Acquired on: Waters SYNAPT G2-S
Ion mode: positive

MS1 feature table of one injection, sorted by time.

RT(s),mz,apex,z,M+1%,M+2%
564,761.5840,2.2e4,1,25,5
564,558.3514,1.3e4,-,-,-
564,768.5490,1.2e4,1,47,-
564,385.2719,1.2e4,-,-,-
564,623.4994,1.1e4,1,53,23
564,744.5488,9.6e3,1,45,26
564,634.4043,8.3e3,-,-,-
564,757.5520,7.8e3,-,-,-
564,770.5632,7.2e3,1,44,21
564,787.5023,6.4e3,1,41,-
564,665.5101,4.7e3,-,-,-
564,740.5177,4.7e3,1,54,-
564,742.5316,4.3e3,1,43,-
564,649.5145,4.0e3,1,39,28
564,801.6800,3.3e3,1,38,-
564,735.5667,2.9e3,-,-,-
564,701.5546,2.9e3,1,41,-
564,794.5627,2.9e3,-,-,-
564,813.6810,2.5e3,1,65,-
564,627.5302,2.3e3,-,-,-
569,303.2310,4.2e4,-,-,-
569,487.3576,2.9e4,-,-,-
569,687.4920,2.6e4,1,57,-
569,297.2390,2.5e4,-,-,-
569,355.2804,2.1e4,1,18,-
569,531.3834,2.0e4,1,33,-
569,575.4088,1.2e4,1,31,-
569,703.4661,1.1e4,-,-,-
569,815.6954,1.1e4,1,59,-
569,341.2647,9.5e3,-,-,-
569,311.2363,9.4e3,-,-,-
569,619.4356,8.2e3,-,-,-
569,267.2101,6.0e3,-,-,-
569,521.3426,5.5e3,-,-,-
569,293.2251,4.0e3,-,-,-
569,433.2895,3.8e3,-,-,-
569,705.4706,3.1e3,-,-,-
569,802.4747,2.9e3,-,-,-
569,599.4987,2.6e3,-,-,-
569,789.6023,2.5e3,-,-,-
